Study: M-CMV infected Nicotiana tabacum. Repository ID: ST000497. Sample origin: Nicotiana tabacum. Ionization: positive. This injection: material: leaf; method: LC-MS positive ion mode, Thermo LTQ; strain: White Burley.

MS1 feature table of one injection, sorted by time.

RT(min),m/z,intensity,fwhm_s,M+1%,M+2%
2.67,306.2,2.1e4,3,-,-
2.67,611.0,1.8e4,4,33,-
2.67,268.1,1.8e4,3,-,-
2.67,423.2,1.6e4,2,-,-
2.67,230.1,1.5e4,2,-,-
2.67,453.3,1.5e4,6,-,-
2.67,215.1,1.3e4,7,-,-
2.67,729.3,1.2e4,3,33,-
2.67,507.1,1.0e4,5,-,-
2.68,333.2,4.3e4,2,-,-
2.68,621.8,3.4e4,3,-,-
2.68,499.0,2.9e4,2,27,-
2.68,316.2,2.2e4,4,-,-
2.68,725.9,1.5e4,5,-,-
2.68,596.0,1.3e4,2,-,-
2.68,567.5,1.2e4,2,-,-
2.68,433.2,1.2e4,4,-,-
2.68,269.2,1.1e4,2,-,-
2.68,183.2,2.0e4,6,-,-
2.68,245.2,1.9e4,4,-,-
2.69,357.4,5.1e4,2,-,-
2.69,152.1,4.2e4,2,-,-
2.69,348.3,4.0e4,1,28,30
2.69,227.2,3.4e4,2,-,-
2.69,212.2,3.2e4,2,-,-
2.69,713.6,3.0e4,2,46,25
2.69,271.3,1.4e4,9,-,-
2.69,336.2,1.3e4,5,-,-
2.69,530.6,1.2e4,4,-,-
2.69,295.7,1.1e4,2,-,-
2.70,174.1,3.2e4,2,-,-
2.70,191.1,1.6e4,5,-,-
2.71,236.1,2.9e4,4,-,-
2.71,702.2,2.8e4,3,38,-
2.71,578.5,1.9e4,11,-,-
2.71,176.1,1.6e4,4,-,-
2.71,707.5,1.4e4,3,37,-
2.71,144.1,1.3e4,5,-,-
2.71,295.2,3.5e4,2,31,-
2.71,156.1,2.1e4,2,-,-
2.71,162.2,1.9e4,4,-,-
2.71,289.2,1.2e4,4,-,-
2.71,448.2,1.0e4,2,36,-
2.73,465.3,2.0e4,2,-,-
2.73,484.2,1.6e4,5,-,-
2.73,414.4,1.6e4,3,-,-
2.73,179.2,1.2e4,5,-,-
2.73,540.5,1.1e4,5,-,-
2.74,124.0,4.2e4,5,-,-
2.74,85.0,2.3e4,5,-,-
2.74,419.3,1.8e4,3,-,-
2.74,137.1,1.2e4,5,-,-
2.74,377.3,3.8e4,2,-,-
2.74,195.2,3.6e4,5,-,-
2.74,457.4,3.4e4,3,-,-
2.74,378.6,2.2e4,2,-,-
2.74,358.3,1.5e4,2,-,-
2.74,436.2,1.3e4,4,-,-
2.74,716.2,1.2e4,2,-,-
2.74,155.1,1.1e4,4,-,-
2.75,441.3,3.2e4,4,41,-
2.75,321.1,2.6e4,2,-,-
2.75,440.4,2.5e4,3,-,-
2.75,357.3,1.9e4,2,-,-
2.75,468.4,1.7e4,4,-,-
2.76,445.4,1.7e4,3,-,-
2.76,482.4,5.6e4,2,-,-
2.76,483.6,3.6e4,2,33,-
2.76,486.1,3.4e4,2,-,-
2.76,656.0,2.8e4,2,-,-
2.76,283.9,2.6e4,3,-,-
2.76,504.1,1.8e4,2,-,-
2.76,475.4,1.7e4,2,-,-
2.76,635.9,1.7e4,3,-,-
2.76,641.3,1.5e4,6,-,-
2.76,564.3,1.4e4,3,22,-
2.76,490.4,1.4e4,3,-,-
2.76,686.5,1.3e4,2,-,-
2.76,285.1,1.3e4,4,-,-
2.76,873.8,1.2e4,2,-,-
2.76,498.4,1.2e4,4,-,-
2.76,455.3,1.1e4,3,-,-
2.76,444.7,1.0e4,2,-,-
2.76,568.5,1.0e4,5,-,-
2.76,382.3,1.0e4,3,-,-
2.76,274.5,1.0e4,3,-,-
2.77,561.4,5.1e4,2,-,-
2.77,654.0,4.6e4,1,-,-
2.77,854.0,3.9e4,2,-,-
2.77,339.3,3.5e4,3,-,-
2.77,651.1,3.1e4,2,-,-
2.77,283.1,3.1e4,4,-,-
2.77,652.5,2.9e4,4,-,-
2.77,233.5,2.6e4,2,-,-
2.77,154.1,2.5e4,2,-,-
2.77,284.2,2.5e4,4,-,-
2.77,352.2,2.4e4,3,-,-
2.77,656.3,2.2e4,3,64,-
2.77,439.4,2.1e4,3,-,-
2.77,738.3,2.0e4,3,-,-
2.77,340.3,1.9e4,2,-,-
2.77,311.3,1.8e4,2,-,-
2.77,381.5,1.8e4,3,-,-
2.77,617.5,1.8e4,4,53,-
2.77,446.3,1.7e4,3,-,-
2.77,638.1,1.6e4,4,42,-
2.77,590.1,1.6e4,2,53,-
2.77,407.4,1.6e4,3,-,-
2.77,343.3,1.6e4,2,-,-
2.77,668.5,1.5e4,4,-,-
2.77,726.6,1.5e4,3,-,-
2.77,485.2,1.4e4,4,-,-
2.77,602.3,1.3e4,3,-,-
2.77,499.1,1.2e4,3,-,-
2.77,517.7,1.2e4,3,-,-
2.78,849.9,5.7e4,2,-,-
2.78,479.9,5.6e4,2,-,-
2.78,477.4,4.2e4,3,-,-
2.78,510.2,3.4e4,3,25,-
2.78,230.5,3.0e4,2,-,-
2.78,274.2,2.6e4,3,-,-
2.78,351.0,2.4e4,3,-,-
2.78,435.4,2.3e4,3,-,-
2.78,615.2,2.1e4,3,29,-
2.78,427.4,2.0e4,2,-,-
2.78,502.1,2.0e4,4,-,-
2.78,286.1,1.9e4,3,-,-
2.78,643.8,1.9e4,2,-,-
2.78,488.1,1.8e4,3,-,-
2.78,228.2,1.7e4,7,-,-
2.78,275.1,1.7e4,3,-,-
2.78,482.1,1.5e4,3,-,-
2.78,609.2,1.4e4,2,-,-
2.78,362.2,1.3e4,4,-,-
2.78,460.4,1.3e4,2,-,-
2.78,462.0,1.2e4,3,-,-
2.78,384.3,1.2e4,14,-,-
2.78,503.1,1.1e4,3,-,-
2.78,500.2,2.9e4,3,51,-
2.78,653.0,2.6e4,3,-,-
2.78,303.4,2.4e4,5,-,-
2.78,160.2,2.1e4,2,-,-
2.78,497.9,2.1e4,3,-,-
2.78,425.5,2.0e4,3,-,-
2.78,489.3,1.9e4,2,-,-
2.78,469.4,1.8e4,3,-,-
2.78,505.1,1.7e4,3,-,-
2.78,567.5,1.7e4,2,-,-
2.78,326.2,1.7e4,3,-,-
2.78,823.2,1.6e4,4,-,-
2.78,640.4,1.6e4,4,-,-
2.78,487.2,1.6e4,4,-,-
2.78,464.0,1.5e4,3,-,-
2.78,596.3,1.5e4,3,-,-
2.78,387.4,1.3e4,2,-,-
2.78,673.2,1.3e4,2,-,-
2.78,588.3,1.2e4,2,-,-
2.78,493.8,1.1e4,2,-,-
2.78,519.3,1.0e4,3,-,-
2.79,391.2,3.0e4,5,-,-
2.79,464.2,1.4e4,3,-,-
2.79,466.3,1.1e4,6,-,-
2.80,287.2,5.8e4,2,-,-
2.80,309.4,2.3e4,4,-,-
2.80,437.4,1.2e4,7,-,-
2.80,550.7,1.2e4,2,-,-
2.80,380.3,1.2e4,4,-,-
2.80,282.1,5.9e4,2,-,-
2.80,374.3,4.4e4,2,-,-
2.80,236.2,3.7e4,3,-,-
2.80,379.3,2.4e4,2,-,-
2.80,281.3,2.1e4,5,-,-
2.80,144.1,1.3e4,11,-,-
2.81,358.3,3.0e4,2,-,-
2.81,570.1,2.2e4,2,-,-
2.81,429.4,2.2e4,2,-,-
2.81,245.2,2.1e4,2,-,-
2.81,373.5,1.9e4,2,-,-
2.81,353.1,1.7e4,2,-,-
2.81,423.5,1.3e4,4,-,-
2.81,496.4,1.3e4,4,-,-
2.81,209.3,1.2e4,2,-,-
2.81,271.4,1.2e4,3,-,-
2.81,193.2,1.0e4,5,-,-
2.82,359.4,1.6e4,2,-,-
2.82,310.2,1.1e4,11,-,-
2.82,411.3,5.4e4,2,27,-
2.82,406.1,4.5e4,2,-,-
2.82,424.1,2.2e4,3,-,-
2.82,175.2,1.9e4,3,-,-
2.82,237.2,1.2e4,8,-,-
2.83,347.4,2.9e4,3,-,-
2.83,174.1,2.6e4,4,-,-
2.83,375.3,2.4e4,2,-,-
2.83,266.2,2.1e4,4,-,-
2.83,401.2,1.7e4,3,-,-
2.83,405.5,1.6e4,3,-,-
2.83,265.5,1.4e4,2,-,-
2.84,339.3,3.9e4,2,-,-
2.84,317.2,3.3e4,2,-,-
